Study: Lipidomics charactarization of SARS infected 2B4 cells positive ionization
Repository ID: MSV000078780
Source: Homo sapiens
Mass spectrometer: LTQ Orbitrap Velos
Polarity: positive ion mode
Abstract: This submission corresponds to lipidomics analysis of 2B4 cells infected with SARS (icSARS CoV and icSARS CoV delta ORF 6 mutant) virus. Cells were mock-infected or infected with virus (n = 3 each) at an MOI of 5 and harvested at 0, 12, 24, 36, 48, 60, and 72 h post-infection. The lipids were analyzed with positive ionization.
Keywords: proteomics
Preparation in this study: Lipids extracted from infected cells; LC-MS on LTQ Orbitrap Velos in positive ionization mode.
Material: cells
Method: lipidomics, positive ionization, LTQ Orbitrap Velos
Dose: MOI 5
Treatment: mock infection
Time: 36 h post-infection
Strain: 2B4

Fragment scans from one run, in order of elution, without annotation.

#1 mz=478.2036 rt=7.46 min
n,ProductMz,int
1,460.213,100
2,436.789,64
3,461.169,61
4,448.224,22
5,443.229,22
6,469.125,12
7,454.806,12
8,462.007,11
9,469.893,10
10,437.949,7

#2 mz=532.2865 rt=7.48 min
n,ProductMz,int
1,514.329,100
2,523.347,70
3,515.227,62
4,497.284,33
5,502.241,31
6,445.302,17
7,504.107,14
8,501.218,13
9,490.728,11
10,510.050,11

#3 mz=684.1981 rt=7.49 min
n,ProductMz,int
1,359.026,100
2,341.014,64
3,355.066,50
4,429.084,25
5,221.082,23
6,285.006,21
7,149.043,19
8,225.041,18
9,299.060,18
10,281.049,11

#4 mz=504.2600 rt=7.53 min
n,ProductMz,int
1,445.191,100
2,487.198,35
3,486.215,33
4,469.217,31
5,495.898,13
6,495.052,13
7,462.773,8
8,427.139,8
9,444.215,6
10,460.285,6

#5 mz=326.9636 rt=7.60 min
n,ProductMz,int
1,309.137,100
2,251.029,85
3,281.141,19
4,269.167,15
5,256.112,10
6,233.099,9
7,308.176,9
8,253.210,7
9,310.169,6
10,255.147,6

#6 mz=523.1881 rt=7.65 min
n,ProductMz,int
1,506.207,100
2,505.270,80
3,488.191,19
4,504.507,19
5,443.141,18
6,514.086,13
7,467.187,11
8,479.142,10
9,487.259,7
10,438.292,6

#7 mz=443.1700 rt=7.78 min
n,ProductMz,int
1,425.136,100
2,119.037,38
3,293.069,36
4,413.204,36
5,279.076,28
6,309.049,25
7,158.912,16
8,132.979,13
9,426.154,13
10,297.145,10

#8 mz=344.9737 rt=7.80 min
n,ProductMz,int
1,327.148,100
2,328.159,13
3,326.170,11
4,173.038,11
5,155.072,9
6,328.951,8
7,217.073,6
8,241.212,5
9,299.183,4
10,314.957,3

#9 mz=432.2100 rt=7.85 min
n,ProductMz,int
1,415.212,100
2,414.176,88
3,320.878,66
4,119.049,60
5,322.869,49
6,120.035,39
7,280.055,34
8,279.061,22
9,312.169,18
10,252.126,17

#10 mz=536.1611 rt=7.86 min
n,ProductMz,int
1,299.059,100
2,281.049,63
3,149.044,42
4,415.033,33
5,520.914,26
6,344.973,25
7,167.054,14
8,359.026,13
9,221.082,11
10,341.015,8

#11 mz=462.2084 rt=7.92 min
n,ProductMz,int
1,445.152,100
2,444.137,27
3,431.195,9
4,453.356,8
5,379.950,4
6,427.191,4
7,402.227,3
8,418.260,2
9,403.123,2
10,420.822,2

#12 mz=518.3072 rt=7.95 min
n,ProductMz,int
1,501.203,100
2,500.274,85
3,377.200,55
4,442.178,34
5,483.277,28
6,509.760,21
7,509.073,21
8,431.216,18
9,472.221,14
10,475.272,14

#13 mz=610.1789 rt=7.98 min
n,ProductMz,int
1,355.067,100
2,285.007,34
3,221.082,23
4,299.059,18
5,149.043,13
6,239.093,13
7,281.049,12
8,400.982,10
9,415.033,8
10,418.993,7

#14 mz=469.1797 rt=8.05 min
n,ProductMz,int
1,469.183,100
2,451.210,94
3,355.069,42
4,460.388,39
5,452.233,36
6,260.142,16
7,439.111,14
8,425.243,13
9,423.265,11
10,397.114,9

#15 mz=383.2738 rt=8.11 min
n,ProductMz,int
1,269.114,100
2,313.111,51
3,165.006,29
4,209.027,26
5,247.114,11
6,337.182,6
7,365.151,6
8,291.155,2
9,366.182,2
10,255.078,1

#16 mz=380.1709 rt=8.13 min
n,ProductMz,int
1,299.015,100
2,309.201,44
3,265.174,43
4,198.989,23
5,180.979,21
6,107.965,18
7,344.977,11
8,205.231,10
9,255.028,9
10,335.676,9

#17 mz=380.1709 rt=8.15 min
n,ProductMz,int
1,363.104,100
2,362.288,22
3,280.862,7
4,361.315,3
5,309.260,3
6,345.160,2
7,371.374,2
8,334.113,2
9,298.189,2
10,336.155,2

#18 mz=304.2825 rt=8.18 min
n,ProductMz,int
1,286.224,100
2,287.134,76
3,259.242,40
4,122.059,23
5,241.147,21
6,269.204,11
7,258.220,10
8,221.029,9
9,276.145,9
10,268.317,9

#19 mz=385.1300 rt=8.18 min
n,ProductMz,int
1,165.087,100
2,166.091,41
3,220.971,34
4,270.173,33
5,269.170,23
6,202.960,16
7,209.113,13
8,248.168,8
9,166.080,8
10,210.117,8

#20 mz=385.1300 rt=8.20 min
n,ProductMz,int
1,302.994,100
2,270.107,13
3,220.912,11
4,367.179,9
5,314.143,7
6,269.115,7
7,165.018,4
8,209.020,3
9,210.052,3
10,166.005,3

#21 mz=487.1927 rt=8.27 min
n,ProductMz,int
1,119.008,100
2,469.242,53
3,470.229,14
4,441.273,9
5,478.947,7
6,443.195,7
7,371.250,5
8,381.279,5
9,351.185,5
10,367.168,5

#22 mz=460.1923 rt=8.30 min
n,ProductMz,int
1,443.150,100
2,377.976,50
3,442.132,49
4,414.152,40
5,379.962,16
6,415.255,15
7,418.280,12
8,418.982,10
9,397.207,9
10,425.193,9

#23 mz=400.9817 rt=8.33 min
n,ProductMz,int
1,400.982,100
2,387.062,16
3,369.051,14
4,119.085,13
5,120.088,9
6,233.149,4
7,331.162,3
8,119.048,3
9,195.136,2
10,254.946,2

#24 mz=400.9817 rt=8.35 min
n,ProductMz,int
1,383.178,100
2,318.994,93
3,369.043,87
4,345.059,45
5,119.023,40
6,265.051,37
7,120.041,24
8,382.250,22
9,329.196,22
10,201.058,22

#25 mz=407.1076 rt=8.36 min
n,ProductMz,int
1,325.030,100
2,407.108,62
3,242.953,61
4,198.963,25
5,281.041,7
6,233.151,2

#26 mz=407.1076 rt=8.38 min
n,ProductMz,int
1,389.173,100
2,325.009,97
3,398.337,24
4,390.231,15
5,361.260,12
6,351.295,11
7,371.267,7
8,347.201,6
9,363.202,6
10,272.997,5

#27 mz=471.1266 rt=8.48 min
n,ProductMz,int
1,453.208,100
2,441.252,46
3,454.233,30
4,401.185,20
5,371.198,16
6,462.113,12
7,462.848,11
8,411.280,11
9,443.162,10
10,357.071,9

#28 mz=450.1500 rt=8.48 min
n,ProductMz,int
1,394.086,100
2,338.024,49
3,260.990,42
4,393.083,40
5,337.021,39
6,450.150,27
7,119.085,8
8,261.993,7
9,147.116,5
10,120.088,5

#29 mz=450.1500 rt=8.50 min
n,ProductMz,int
1,394.073,100
2,393.056,35
3,433.165,25
4,432.224,7
5,395.083,7
6,415.260,4
7,387.148,4
8,431.267,3
9,441.981,2
10,441.063,2

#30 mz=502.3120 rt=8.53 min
n,ProductMz,int
1,485.218,100
2,484.231,95
3,361.249,43
4,429.255,41
5,472.102,31
6,493.061,28
7,493.874,19
8,467.296,13
9,456.252,11
10,458.357,10

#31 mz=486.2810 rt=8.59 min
n,ProductMz,int
1,469.167,100
2,468.225,87
3,451.273,18
4,477.837,17
5,477.200,16
6,399.264,12
7,469.983,11
8,413.200,11
9,352.111,10
10,440.227,9

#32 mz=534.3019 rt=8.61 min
n,ProductMz,int
1,517.243,100
2,516.356,27
3,525.523,10
4,499.257,8
5,447.110,5
6,515.349,4
7,524.679,4
8,504.303,3
9,526.402,3
10,518.415,3

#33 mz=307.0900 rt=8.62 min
n,ProductMz,int
1,307.094,100
2,121.027,57
3,213.053,29
4,251.045,4
5,120.043,4
6,237.108,2
7,233.149,2
8,107.048,1
9,214.056,1
10,237.144,1

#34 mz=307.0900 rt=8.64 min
n,ProductMz,int
1,289.107,100
2,251.035,63
3,263.168,27
4,237.098,27
5,261.236,23
6,279.141,14
7,121.043,13
8,247.016,13
9,233.161,11
10,213.046,11

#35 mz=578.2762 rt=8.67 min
n,ProductMz,int
1,561.304,100
2,560.289,75
3,543.349,52
4,265.213,29
5,569.399,25
6,239.177,13
7,525.259,13
8,469.260,11
9,534.317,9
10,548.424,8

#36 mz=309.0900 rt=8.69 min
n,ProductMz,int
1,291.145,100
2,133.022,17
3,253.128,11
4,158.998,9
5,281.177,9
6,273.191,8
7,263.153,7
8,249.181,7
9,292.268,6
10,235.147,6

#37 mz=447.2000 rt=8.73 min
n,ProductMz,int
1,119.023,100
2,151.014,39
3,327.061,21
4,279.085,20
5,429.224,20
6,430.181,15
7,132.982,15
8,431.055,13
9,413.168,13
10,295.088,11

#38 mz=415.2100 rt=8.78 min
n,ProductMz,int
1,119.040,100
2,295.084,25
3,397.232,22
4,398.154,9
5,126.989,8
6,133.004,7
7,277.111,7
8,279.159,4
9,91.046,3
10,247.061,3

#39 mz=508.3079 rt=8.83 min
n,ProductMz,int
1,473.293,100
2,491.261,99
3,490.347,46
4,499.590,19
5,428.204,13
6,421.302,11
7,464.417,10
8,409.261,7
9,465.193,7
10,472.276,5

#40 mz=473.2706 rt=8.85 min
n,ProductMz,int
1,455.233,100
2,401.182,95
3,273.124,45
4,255.099,40
5,201.044,39
6,327.202,8
7,443.231,7
8,456.148,5
9,417.206,4
10,183.105,3

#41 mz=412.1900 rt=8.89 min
n,ProductMz,int
1,227.082,100
2,209.116,32
3,135.079,16
4,133.064,11
5,134.067,4
6,245.149,3
7,111.043,2
8,365.227,2
9,307.186,2
10,211.074,1

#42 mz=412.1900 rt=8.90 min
n,ProductMz,int
1,395.150,100
2,227.061,54
3,209.085,16
4,394.361,7
5,412.184,2
6,393.345,1

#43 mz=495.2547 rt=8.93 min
n,ProductMz,int
1,395.233,100
2,477.254,87
3,221.059,27
4,478.209,9
5,377.201,8
6,327.119,7
7,347.272,6
8,219.026,6
9,439.097,6
10,277.148,6

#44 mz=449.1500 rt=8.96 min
n,ProductMz,int
1,393.083,100
2,337.021,72
3,449.146,17
4,260.990,16
5,119.085,15
6,120.088,9
7,151.074,7
8,313.137,7
9,269.125,6
10,152.077,5

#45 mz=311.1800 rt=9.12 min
n,ProductMz,int
1,293.137,100
2,255.070,16
3,265.145,10
4,279.148,7
5,294.136,6
6,275.144,5
7,147.016,5
8,283.209,4
9,237.125,3
10,209.107,3

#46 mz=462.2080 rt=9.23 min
n,ProductMz,int
1,445.147,100
2,444.203,39
3,427.187,11
4,453.119,5
5,402.242,4
6,426.121,4
7,431.257,4
8,119.112,4
9,453.904,4
10,418.185,3

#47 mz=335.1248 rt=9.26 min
n,ProductMz,int
1,241.052,100
2,317.161,24
3,265.160,12
4,289.146,5
5,233.094,4
6,299.171,4
7,307.206,3
8,318.194,3
9,213.071,3
10,271.135,3

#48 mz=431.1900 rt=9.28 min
n,ProductMz,int
1,119.058,100
2,135.047,99
3,413.197,33
4,281.121,32
5,311.094,21
6,295.081,19
7,267.112,15
8,343.170,9
9,412.210,9
10,280.092,9

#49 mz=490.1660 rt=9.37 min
n,ProductMz,int
1,473.189,100
2,472.177,64
3,444.157,48
4,427.155,24
5,340.076,21
6,279.072,18
7,455.188,11
8,281.063,9
9,132.978,9
10,119.025,8

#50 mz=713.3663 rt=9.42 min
n,ProductMz,int
1,713.368,100
2,695.346,18
3,696.322,10
4,678.345,6
5,615.557,4
6,669.369,2
7,667.343,2
8,704.103,2
9,677.383,2
10,682.726,2

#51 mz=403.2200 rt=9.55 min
n,ProductMz,int
1,331.141,100
2,203.067,35
3,201.075,35
4,202.074,33
5,330.160,30
6,385.197,26
7,313.121,19
8,329.142,10
9,312.127,7
10,386.080,6

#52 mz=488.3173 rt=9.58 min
n,ProductMz,int
1,471.203,100
2,470.237,100
3,453.196,45
4,444.873,37
5,442.205,26
6,394.111,24
7,377.131,18
8,132.989,15
9,480.036,12
10,460.215,11

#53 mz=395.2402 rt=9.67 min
n,ProductMz,int
1,221.076,100
2,277.149,40
3,339.162,35
4,395.239,17
5,201.043,15
6,377.188,14
7,347.196,8
8,295.158,8
9,203.068,6
10,83.055,4

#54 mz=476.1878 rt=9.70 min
n,ProductMz,int
1,119.025,100
2,430.181,85
3,459.248,81
4,399.145,50
5,458.228,39
6,279.063,34
7,420.220,30
8,413.164,29
9,251.109,29
10,267.131,22

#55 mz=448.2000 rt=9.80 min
n,ProductMz,int
1,431.178,100
2,439.289,94
3,430.200,79
4,413.170,28
5,281.166,19
6,429.276,12
7,432.052,10
8,191.047,10
9,392.099,8
10,402.212,8

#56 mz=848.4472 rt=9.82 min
n,ProductMz,int
1,831.377,100
2,759.362,49
3,715.393,42
4,741.371,24
5,643.345,13
6,813.276,8
7,832.158,5
8,649.559,4
9,663.591,4
10,747.531,3

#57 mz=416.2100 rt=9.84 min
n,ProductMz,int
1,119.038,100
2,120.038,65
3,305.069,31
4,296.100,28
5,398.209,24
6,399.153,19
7,295.093,15
8,127.015,9
9,133.002,6
10,278.066,6

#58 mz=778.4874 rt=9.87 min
n,ProductMz,int
1,761.483,100
2,593.504,80
3,760.399,73
4,743.395,45
5,673.403,27
6,579.320,23
7,605.544,20
8,734.411,13
9,392.357,12
10,575.652,11

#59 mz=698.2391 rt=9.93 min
n,ProductMz,int
1,663.233,100
2,681.267,45
3,680.338,14
4,600.583,3
5,664.063,2
6,681.960,2
7,652.371,2
8,689.372,2
9,645.322,2
10,638.501,2

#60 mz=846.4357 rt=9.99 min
n,ProductMz,int
1,415.190,100
2,432.334,63
3,828.336,44
4,661.689,23
5,793.409,16
6,643.682,16
7,586.595,16
8,829.407,15
9,787.486,11
10,818.280,10
